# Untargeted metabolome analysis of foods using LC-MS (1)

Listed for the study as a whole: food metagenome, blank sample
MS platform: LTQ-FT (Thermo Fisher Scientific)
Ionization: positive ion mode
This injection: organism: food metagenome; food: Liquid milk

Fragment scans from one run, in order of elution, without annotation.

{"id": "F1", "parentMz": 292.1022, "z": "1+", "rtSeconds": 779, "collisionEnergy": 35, "mass_to_charge": [125.974,251.136,274.109,275.127], "abundance": [4,2,100,2]}

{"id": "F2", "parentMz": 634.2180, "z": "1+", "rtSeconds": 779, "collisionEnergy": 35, "mass_to_charge": [616.222], "abundance": [100]}

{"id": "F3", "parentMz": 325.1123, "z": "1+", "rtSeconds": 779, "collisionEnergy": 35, "mass_to_charge": [127.073,162.893,182.129,261.153,268.086,269.267,270.952,288.834,306.926], "abundance": [3,13,2,2,100,100,8,40,7]}

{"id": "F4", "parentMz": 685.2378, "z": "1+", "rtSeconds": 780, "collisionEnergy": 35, "mass_to_charge": [324.916,341.082,343.016,433.397,468.704,486.859,505.086,624.786,625.983,666.807], "abundance": [48,31,77,15,11,26,22,11,4,100]}

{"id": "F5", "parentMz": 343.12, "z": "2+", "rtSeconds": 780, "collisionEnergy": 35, "mass_to_charge": [162.775,180.878,246.119,306.629,324.372,325.031], "abundance": [15,5,3,4,13,100]}

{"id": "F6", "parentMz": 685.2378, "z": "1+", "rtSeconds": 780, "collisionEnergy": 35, "mass_to_charge": [325.067,343.139,343.800,505.946,566.297,625.937], "abundance": [67,76,26,15,100,24]}

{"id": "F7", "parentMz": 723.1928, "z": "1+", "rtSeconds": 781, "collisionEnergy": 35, "mass_to_charge": [381.281,382.067,456.047,576.677], "abundance": [100,30,49,13]}

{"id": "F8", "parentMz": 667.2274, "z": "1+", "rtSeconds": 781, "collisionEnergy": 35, "mass_to_charge": [325.067,486.258,487.060,648.873], "abundance": [53,38,100,52]}

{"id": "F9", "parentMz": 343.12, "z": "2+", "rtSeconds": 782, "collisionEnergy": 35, "mass_to_charge": [162.924,180.847,246.164,306.001,306.766,324.848], "abundance": [16,6,5,2,3,100]}

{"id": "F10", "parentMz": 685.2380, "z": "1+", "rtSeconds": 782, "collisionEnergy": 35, "mass_to_charge": [325.126,343.970,463.777,465.097,500.187,524.234,566.190,649.667,668.233], "abundance": [18,31,31,100,14,42,10,23,76]}

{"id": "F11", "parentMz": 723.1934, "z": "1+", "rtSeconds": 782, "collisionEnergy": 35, "mass_to_charge": [298.839,381.092,382.315,464.276], "abundance": [24,82,100,26]}

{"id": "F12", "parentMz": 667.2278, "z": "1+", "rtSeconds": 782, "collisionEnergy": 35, "mass_to_charge": [307.009,324.956,343.176,365.090,486.829,568.873,607.106,649.048], "abundance": [20,33,9,17,47,5,11,100]}

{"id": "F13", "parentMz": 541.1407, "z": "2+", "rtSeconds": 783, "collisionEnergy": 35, "mass_to_charge": [324.924,370.134,371.240,421.400,518.722,601.201,619.034,739.152], "abundance": [7,26,2,3,6,2,11,100]}

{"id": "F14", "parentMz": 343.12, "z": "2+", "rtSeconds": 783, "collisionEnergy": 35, "mass_to_charge": [162.652,180.419,289.099,306.918,324.221,324.987], "abundance": [18,4,3,3,11,100]}

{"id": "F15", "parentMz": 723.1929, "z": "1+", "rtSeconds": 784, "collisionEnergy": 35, "mass_to_charge": [340.296,381.186,382.285,535.971,552.808,603.888], "abundance": [29,100,97,33,73,58]}

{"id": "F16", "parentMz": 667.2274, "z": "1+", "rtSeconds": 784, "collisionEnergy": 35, "mass_to_charge": [324.811,486.839,647.773,648.520], "abundance": [43,100,45,42]}

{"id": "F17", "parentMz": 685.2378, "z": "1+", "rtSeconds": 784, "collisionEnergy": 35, "mass_to_charge": [306.847,326.039,344.294,405.150,441.038,488.682,525.141,567.278,567.941,627.519,628.132,638.447,668.916], "abundance": [28,13,18,42,12,21,52,16,6,10,100,17,45]}

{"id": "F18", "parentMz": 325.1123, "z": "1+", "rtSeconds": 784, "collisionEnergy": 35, "mass_to_charge": [126.987,145.054,212.188,252.871,268.199,269.166,271.050,288.948,306.903], "abundance": [5,6,4,2,100,84,10,23,4]}

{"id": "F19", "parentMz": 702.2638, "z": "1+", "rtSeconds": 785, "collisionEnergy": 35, "mass_to_charge": [342.066,360.195,604.038,653.913], "abundance": [7,100,15,16]}

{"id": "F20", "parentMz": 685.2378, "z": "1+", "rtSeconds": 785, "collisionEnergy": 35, "mass_to_charge": [324.849,396.173,404.895,466.048,506.986,524.464,525.963,566.389,567.036,568.205,627.518,628.140,650.898,668.927], "abundance": [24,42,31,37,32,8,36,40,10,67,56,65,23,100]}

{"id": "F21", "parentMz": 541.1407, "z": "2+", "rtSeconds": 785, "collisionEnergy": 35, "mass_to_charge": [370.160,412.172,523.151,617.948,678.891,738.433,739.227,740.166], "abundance": [29,5,2,2,3,23,100,3]}

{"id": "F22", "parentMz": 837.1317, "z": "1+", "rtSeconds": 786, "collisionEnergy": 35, "mass_to_charge": [379.083,397.069,494.987,619.105,658.528,678.279,678.987,738.556,739.212], "abundance": [3,3,100,6,4,3,8,6,65]}

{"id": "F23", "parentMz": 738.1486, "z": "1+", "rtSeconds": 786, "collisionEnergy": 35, "mass_to_charge": [277.076,397.130,456.259,457.122,487.012,508.809,510.891,517.257,529.113,559.021,568.065,577.069,588.992,619.139,649.214,678.961,680.183,721.199], "abundance": [6,23,14,22,3,5,3,3,5,4,3,12,3,100,6,13,2,3]}

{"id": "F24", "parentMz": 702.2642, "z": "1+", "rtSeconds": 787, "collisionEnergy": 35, "mass_to_charge": [343.378,360.232], "abundance": [24,100]}

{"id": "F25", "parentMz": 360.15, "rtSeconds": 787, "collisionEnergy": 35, "mass_to_charge": [270.085,294.085,324.288,325.033,342.849], "abundance": [27,9,17,8,100]}

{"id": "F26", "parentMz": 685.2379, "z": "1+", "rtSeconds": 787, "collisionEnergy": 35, "mass_to_charge": [203.777,348.953,405.278,507.114,524.951,567.967,628.091,641.073,650.722,669.003], "abundance": [13,11,16,14,12,16,100,9,19,25]}

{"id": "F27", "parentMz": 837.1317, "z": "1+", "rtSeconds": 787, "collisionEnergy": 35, "mass_to_charge": [277.000,314.970,348.846,428.821,441.214,477.079,481.315,493.027,495.090,619.379,679.060,738.009,739.003], "abundance": [2,8,3,2,7,5,3,4,74,8,8,4,100]}

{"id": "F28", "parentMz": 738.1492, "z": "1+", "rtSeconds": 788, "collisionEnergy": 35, "mass_to_charge": [276.841,397.176,456.284,457.123,495.152,507.996,516.816,538.090,568.234,577.015,618.984,620.012,678.648,703.194,720.937], "abundance": [3,10,12,20,2,3,4,4,6,15,100,3,17,2,3]}

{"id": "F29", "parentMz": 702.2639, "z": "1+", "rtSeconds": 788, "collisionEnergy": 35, "mass_to_charge": [258.939,306.037,324.801,360.185,666.005], "abundance": [55,55,100,64,74]}

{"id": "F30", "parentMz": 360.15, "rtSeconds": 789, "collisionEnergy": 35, "mass_to_charge": [223.021,259.008,270.157,294.221,307.147,324.165,324.970,342.324,342.953], "abundance": [3,5,27,8,4,11,6,21,100]}

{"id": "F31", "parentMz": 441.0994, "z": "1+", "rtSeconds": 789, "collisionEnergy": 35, "mass_to_charge": [276.054,309.276,312.936,324.373,325.163,342.007,342.906,362.200,365.290,367.387,395.006,396.225,399.916,404.780,423.340,434.761], "abundance": [2,5,15,13,11,11,65,26,18,7,100,9,6,11,26,21]}

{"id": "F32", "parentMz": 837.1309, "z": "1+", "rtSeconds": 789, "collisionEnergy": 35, "mass_to_charge": [337.195,397.019,404.832,477.259,495.030,598.561,619.142,678.984,739.064], "abundance": [10,66,8,9,100,7,6,18,89]}

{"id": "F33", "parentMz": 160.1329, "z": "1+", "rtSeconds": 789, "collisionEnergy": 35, "mass_to_charge": [59.972,82.880,100.886], "abundance": [43,8,100]}

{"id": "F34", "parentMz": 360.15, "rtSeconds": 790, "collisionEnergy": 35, "mass_to_charge": [223.028,258.903,270.216,294.279,324.138,325.158,342.192,342.982,351.245], "abundance": [6,4,24,8,14,8,18,100,8]}

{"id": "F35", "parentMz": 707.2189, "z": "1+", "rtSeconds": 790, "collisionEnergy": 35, "mass_to_charge": [365.207,366.278], "abundance": [100,60]}

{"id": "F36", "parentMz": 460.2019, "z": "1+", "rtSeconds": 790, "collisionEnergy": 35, "mass_to_charge": [144.891,162.949,180.924,271.065,288.691,306.346,307.027,324.253,324.959,342.415,343.097,442.111], "abundance": [3,36,6,4,6,4,3,9,100,11,61,5]}

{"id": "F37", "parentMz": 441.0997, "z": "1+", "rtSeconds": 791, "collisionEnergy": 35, "mass_to_charge": [320.226,324.334,325.095,342.981,344.778,353.376,365.272,381.349,387.304,395.034,401.940,405.272], "abundance": [6,10,6,68,7,9,4,3,3,100,7,16]}

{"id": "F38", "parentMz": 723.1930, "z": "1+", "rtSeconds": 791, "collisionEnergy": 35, "mass_to_charge": [412.939,533.252], "abundance": [38,100]}

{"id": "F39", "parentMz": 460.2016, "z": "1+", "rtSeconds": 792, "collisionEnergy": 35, "mass_to_charge": [144.854,162.828,271.079,306.777,324.857,342.367,343.041,370.046,411.129,442.268], "abundance": [3,29,2,7,100,7,52,5,3,3]}

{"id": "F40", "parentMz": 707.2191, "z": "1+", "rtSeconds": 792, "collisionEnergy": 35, "mass_to_charge": [305.195,365.147,366.155,398.760], "abundance": [8,92,100,2]}

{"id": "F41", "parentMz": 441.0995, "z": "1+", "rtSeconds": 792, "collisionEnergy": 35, "mass_to_charge": [235.084,289.034,324.971,342.888,365.310,381.282,383.177,386.860,395.153,397.035,400.103,403.262,405.096,408.390], "abundance": [5,3,12,63,9,4,3,2,100,2,3,6,12,14]}

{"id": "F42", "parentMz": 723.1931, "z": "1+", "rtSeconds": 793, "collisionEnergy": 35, "mass_to_charge": [363.883,383.202,415.126,475.993,512.286,533.232,541.202,566.979,572.038,584.575,601.420,619.399,620.306,627.032], "abundance": [14,34,25,6,19,6,17,22,9,23,11,17,18,100]}

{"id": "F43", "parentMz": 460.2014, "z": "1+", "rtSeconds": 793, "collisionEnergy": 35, "mass_to_charge": [144.876,162.868,270.786,324.855,343.066], "abundance": [5,27,4,100,44]}

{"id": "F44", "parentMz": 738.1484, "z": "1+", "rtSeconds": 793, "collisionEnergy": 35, "mass_to_charge": [336.864,379.339,396.181,438.102,456.194,486.124,492.051,537.274,618.166,619.105,660.464,663.387,678.526,679.131,720.209], "abundance": [3,5,9,12,100,2,3,5,4,10,2,3,3,17,16]}

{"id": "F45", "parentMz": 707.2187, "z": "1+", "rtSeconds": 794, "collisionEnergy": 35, "mass_to_charge": [365.159,366.230,516.293,688.899], "abundance": [97,100,3,5]}

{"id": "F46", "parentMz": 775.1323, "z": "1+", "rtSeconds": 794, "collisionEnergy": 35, "mass_to_charge": [561.572,676.903,679.114,738.981], "abundance": [13,10,9,100]}

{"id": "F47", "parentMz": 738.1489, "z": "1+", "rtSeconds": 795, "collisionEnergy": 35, "mass_to_charge": [277.042,395.991,396.964,438.223,456.171,575.661,618.173,619.139,678.840,702.317,707.480,720.118], "abundance": [6,8,2,6,100,3,6,8,20,3,3,13]}

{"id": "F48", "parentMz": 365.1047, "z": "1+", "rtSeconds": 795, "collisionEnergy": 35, "mass_to_charge": [185.150,203.075,245.135,305.111,316.950,347.258], "abundance": [3,14,7,100,2,68]}

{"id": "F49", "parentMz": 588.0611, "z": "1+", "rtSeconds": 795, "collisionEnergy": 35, "mass_to_charge": [275.009,334.729,335.876,368.061,379.246,394.986,395.688,490.063,508.051,510.060,525.802,544.123,569.406], "abundance": [13,7,12,14,12,11,10,6,4,9,18,100,8]}

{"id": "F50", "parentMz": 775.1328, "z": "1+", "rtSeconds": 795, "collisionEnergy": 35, "mass_to_charge": [433.216,737.216,739.163], "abundance": [8,4,100]}

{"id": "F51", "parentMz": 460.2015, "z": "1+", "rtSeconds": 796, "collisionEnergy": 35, "mass_to_charge": [146.077,162.884,164.035,270.838,272.276,289.036,289.741,324.874,325.807,327.187,342.942,343.840,346.262,364.968,371.100,382.821,443.020,451.973], "abundance": [3,32,12,4,3,9,5,67,100,4,45,74,3,5,10,10,9,7]}

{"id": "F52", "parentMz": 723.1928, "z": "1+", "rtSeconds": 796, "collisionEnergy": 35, "mass_to_charge": [381.269,527.590,543.594,546.132,559.004,624.814], "abundance": [100,5,14,5,8,5]}

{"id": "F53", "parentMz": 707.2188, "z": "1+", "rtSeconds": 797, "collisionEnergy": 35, "mass_to_charge": [365.147], "abundance": [100]}

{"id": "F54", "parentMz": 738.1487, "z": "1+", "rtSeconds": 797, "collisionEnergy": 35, "mass_to_charge": [276.105,395.938,397.217,438.126,456.209,474.124,510.047,546.117,617.754,618.989,678.922,720.070], "abundance": [3,7,6,6,100,3,2,3,2,13,18,14]}

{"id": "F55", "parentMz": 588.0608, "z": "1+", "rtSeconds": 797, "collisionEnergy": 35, "mass_to_charge": [274.996,275.899,289.911,308.328,317.980,369.667,380.000,396.129,432.311,488.830,525.816,544.201], "abundance": [8,7,19,5,6,17,16,3,14,6,9,100]}

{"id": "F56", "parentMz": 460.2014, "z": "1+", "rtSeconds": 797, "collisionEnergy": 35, "mass_to_charge": [145.898,162.943,163.819,288.960,306.960,308.192,324.269,324.997,325.959,343.003,343.988,370.706,443.110], "abundance": [2,24,17,4,3,7,3,65,100,52,45,6,6]}

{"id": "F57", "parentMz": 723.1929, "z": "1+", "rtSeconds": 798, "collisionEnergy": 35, "mass_to_charge": [381.254,506.145,615.467,658.788,686.666], "abundance": [100,6,8,3,3]}

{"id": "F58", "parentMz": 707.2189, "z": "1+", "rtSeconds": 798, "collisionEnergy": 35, "mass_to_charge": [365.249], "abundance": [100]}

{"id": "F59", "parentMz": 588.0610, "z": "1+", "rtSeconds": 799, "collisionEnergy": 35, "mass_to_charge": [275.047,275.983,328.791,335.691,347.927,380.243,396.285,397.944,425.886,445.984,489.754,528.044,528.909,544.081], "abundance": [12,7,11,3,3,13,3,6,9,9,6,3,7,100]}

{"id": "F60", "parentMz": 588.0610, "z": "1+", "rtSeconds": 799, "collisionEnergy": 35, "mass_to_charge": [277.057,318.990,330.972,336.786,349.024,378.982,397.035,427.123,469.062,528.969,545.231,553.147,571.025], "abundance": [27,2,13,44,5,6,100,8,4,8,4,2,13]}

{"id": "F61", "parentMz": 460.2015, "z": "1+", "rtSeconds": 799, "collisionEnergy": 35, "mass_to_charge": [162.872,163.929,289.874,306.690,324.293,325.111,325.923,342.894,343.916,357.335,443.161], "abundance": [40,9,5,5,13,81,100,68,68,4,5]}

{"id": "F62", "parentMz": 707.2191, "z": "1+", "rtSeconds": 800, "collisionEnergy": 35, "mass_to_charge": [305.081,365.136], "abundance": [2,100]}

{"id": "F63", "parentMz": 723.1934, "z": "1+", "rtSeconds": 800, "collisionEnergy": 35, "mass_to_charge": [332.988,381.226,501.245,543.072,551.633,566.849,577.045,602.304,603.777,609.141,625.286,638.572,656.812,662.405,663.066,677.243,705.230], "abundance": [4,100,13,40,67,13,14,6,9,12,9,15,12,13,9,4,13]}

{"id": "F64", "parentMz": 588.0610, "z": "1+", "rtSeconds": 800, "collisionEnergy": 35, "mass_to_charge": [277.079,319.011,330.946,336.905,349.134,378.911,396.985,427.111,469.183,529.205,545.136,553.085,571.063], "abundance": [29,3,10,43,8,4,100,7,2,6,3,4,16]}

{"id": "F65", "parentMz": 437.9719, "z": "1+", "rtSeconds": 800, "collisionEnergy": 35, "mass_to_charge": [394.086], "abundance": [100]}

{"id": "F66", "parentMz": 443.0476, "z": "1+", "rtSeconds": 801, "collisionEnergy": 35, "mass_to_charge": [336.943,396.984], "abundance": [3,100]}

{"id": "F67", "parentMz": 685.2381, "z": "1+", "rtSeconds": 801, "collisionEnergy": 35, "mass_to_charge": [267.920,325.029,339.094,343.108,360.069,361.024,440.515,486.838,504.974,579.658,603.919,626.668,640.866,648.993,667.026], "abundance": [9,19,20,19,20,13,9,17,24,43,16,66,59,36,100]}

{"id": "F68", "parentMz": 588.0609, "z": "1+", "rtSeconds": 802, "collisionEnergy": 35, "mass_to_charge": [228.801,276.986,288.950,307.007,318.923,330.951,336.907,349.036,379.091,396.985,409.000,427.090,469.029,529.114,544.950,553.025,571.159], "abundance": [2,33,2,2,3,9,49,6,5,100,2,10,4,8,3,5,17]}

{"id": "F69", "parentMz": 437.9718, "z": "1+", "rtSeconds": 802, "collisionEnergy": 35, "mass_to_charge": [393.997], "abundance": [100]}

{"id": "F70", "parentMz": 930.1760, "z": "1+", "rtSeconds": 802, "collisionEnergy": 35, "mass_to_charge": [695.800], "abundance": [100]}

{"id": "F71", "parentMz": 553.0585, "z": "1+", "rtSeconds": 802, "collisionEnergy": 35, "mass_to_charge": [276.876,331.012,336.780,349.098,397.020,427.446,456.465], "abundance": [6,5,19,6,100,2,2]}

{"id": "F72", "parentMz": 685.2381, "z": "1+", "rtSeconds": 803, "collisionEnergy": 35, "mass_to_charge": [324.986,335.683,355.175,385.792,420.819,478.721,486.907,492.065,493.068,494.328,503.998,504.609,526.784,623.003,625.317,640.717,649.032,666.957], "abundance": [47,20,8,8,10,11,40,20,67,9,13,51,6,12,21,17,62,100]}

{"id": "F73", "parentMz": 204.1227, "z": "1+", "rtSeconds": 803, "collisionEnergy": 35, "mass_to_charge": [59.893,84.960,144.952], "abundance": [6,63,100]}

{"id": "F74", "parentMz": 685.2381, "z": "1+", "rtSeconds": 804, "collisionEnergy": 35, "mass_to_charge": [326.215,343.111,435.194,493.843,506.043,507.999,524.001,544.118,549.777,567.451,579.564,636.509,640.133,667.638], "abundance": [15,7,7,100,18,17,14,75,13,20,21,62,17,43]}
